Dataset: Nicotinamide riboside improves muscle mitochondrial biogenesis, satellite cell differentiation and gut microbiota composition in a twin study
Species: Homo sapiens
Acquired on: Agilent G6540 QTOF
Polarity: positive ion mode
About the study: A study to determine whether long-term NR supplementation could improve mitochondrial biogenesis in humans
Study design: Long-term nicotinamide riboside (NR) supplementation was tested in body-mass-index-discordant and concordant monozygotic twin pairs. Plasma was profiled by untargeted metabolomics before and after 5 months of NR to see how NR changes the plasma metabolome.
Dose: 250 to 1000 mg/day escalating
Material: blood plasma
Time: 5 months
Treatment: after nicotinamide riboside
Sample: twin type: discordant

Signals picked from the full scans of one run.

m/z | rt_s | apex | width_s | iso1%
116.070 | 53 | 2.2e3 | 4 | -
444.367 | 53 | 1.7e3 | 4 | -
138.091 | 53 | 1.6e3 | 4 | -
227.175 | 53 | 1.5e3 | 19 | -
102.091 | 53 | 1.0e3 | 2 | -
322.285 | 53 | 9.8e2 | 7 | -
391.284 | 53 | 8.9e2 | 13 | -
600.257 | 53 | 7.0e2 | 4 | -
283.175 | 53 | 6.0e2 | 9 | -
528.433 | 53 | 5.2e2 | 11 | -
117.102 | 53 | 4.1e2 | 7 | -
299.140 | 54 | 1.6e3 | 4 | -
285.187 | 54 | 1.4e3 | 3 | -
458.348 | 54 | 1.1e3 | 3 | -
902.473 | 54 | 1.0e3 | 3 | -
363.309 | 54 | 9.0e2 | 10 | -
464.336 | 54 | 8.3e2 | 2 | -
195.149 | 54 | 7.9e2 | 10 | -
462.322 | 54 | 6.7e2 | 9 | -
422.346 | 54 | 4.6e2 | 6 | -
96.044 | 54 | 1.3e3 | 2 | -
190.119 | 54 | 1.1e3 | 2 | -
336.217 | 54 | 1.1e3 | 4 | -
181.134 | 54 | 9.2e2 | 10 | -
749.525 | 54 | 8.9e2 | 4 | -
755.360 | 54 | 8.0e2 | 4 | -
210.160 | 54 | 6.1e2 | 10 | -
718.568 | 54 | 5.4e2 | 3 | -
129.102 | 55 | 1.6e3 | 4 | -
301.119 | 55 | 1.6e3 | 14 | -
336.321 | 55 | 1.5e3 | 19 | -
833.648 | 55 | 1.3e3 | 6 | -
311.314 | 55 | 1.2e3 | 18 | -
456.334 | 55 | 1.2e3 | 2 | -
122.081 | 55 | 8.8e2 | 7 | -
364.141 | 55 | 7.7e2 | 15 | -
706.542 | 55 | 6.7e2 | 4 | -
295.124 | 55 | 6.3e2 | 4 | -
738.355 | 55 | 5.8e2 | 4 | -
170.126 | 55 | 4.5e2 | 9 | -
199.180 | 55 | 4.5e2 | 4 | -
797.650 | 55 | 2.3e3 | 6 | 58
174.055 | 55 | 1.6e3 | 3 | -
803.604 | 55 | 1.4e3 | 5 | 79
466.245 | 55 | 9.6e2 | 3 | -
440.343 | 55 | 9.3e2 | 5 | -
134.081 | 55 | 8.5e2 | 4 | -
333.300 | 55 | 7.3e2 | 18 | -
778.590 | 55 | 7.1e2 | 6 | -
444.311 | 55 | 6.9e2 | 4 | -
565.567 | 55 | 6.2e2 | 17 | -
849.627 | 55 | 5.9e2 | 4 | -
137.115 | 55 | 5.1e2 | 3 | -
791.601 | 55 | 4.9e2 | 4 | -
313.331 | 55 | 4.2e2 | 9 | -
272.231 | 55 | 4.0e2 | 5 | -
358.259 | 56 | 1.6e3 | 4 | -
145.098 | 56 | 1.5e3 | 3 | -
771.630 | 56 | 1.2e3 | 6 | -
707.594 | 56 | 1.1e3 | 10 | -
242.223 | 56 | 9.2e2 | 16 | -
321.218 | 56 | 7.3e2 | 5 | -
351.329 | 56 | 6.5e2 | 12 | -
781.617 | 57 | 1.9e3 | 6 | -
772.634 | 57 | 1.5e3 | 5 | -
229.145 | 57 | 1.2e3 | 2 | -
266.223 | 57 | 1.1e3 | 16 | -
337.143 | 57 | 9.2e2 | 16 | -
259.172 | 57 | 8.5e2 | 2 | -
243.208 | 57 | 7.7e2 | 8 | -
496.171 | 57 | 7.7e2 | 5 | -
251.129 | 57 | 5.8e2 | 4 | -
365.348 | 57 | 5.0e2 | 12 | -
172.133 | 57 | 2.0e3 | 4 | -
771.637 | 57 | 1.3e3 | 4 | -
779.603 | 57 | 1.0e3 | 6 | -
145.985 | 57 | 8.5e2 | 15 | -
133.077 | 57 | 6.2e2 | 4 | -
206.191 | 57 | 6.2e2 | 4 | -
764.555 | 57 | 5.3e2 | 7 | -
136.051 | 57 | 4.2e2 | 7 | -
308.295 | 58 | 1.9e3 | 17 | 31
923.013 | 58 | 1.3e3 | 18 | -
451.165 | 58 | 1.2e3 | 6 | -
428.336 | 58 | 1.1e3 | 15 | -
312.326 | 58 | 9.8e2 | 18 | -
199.127 | 58 | 7.9e2 | 6 | -
59.060 | 58 | 4.7e2 | 10 | -
741.588 | 58 | 4.7e2 | 4 | -
743.603 | 58 | 1.5e3 | 5 | -
285.298 | 58 | 7.9e2 | 15 | -
243.135 | 58 | 7.0e2 | 13 | -
385.350 | 58 | 5.7e2 | 16 | -
358.091 | 58 | 5.6e2 | 7 | -
754.591 | 58 | 5.3e2 | 4 | -
354.337 | 58 | 4.8e2 | 6 | -
450.320 | 58 | 4.3e2 | 4 | -
234.221 | 59 | 7.2e2 | 20 | -
172.097 | 59 | 6.8e2 | 9 | -
767.567 | 59 | 6.4e2 | 6 | -
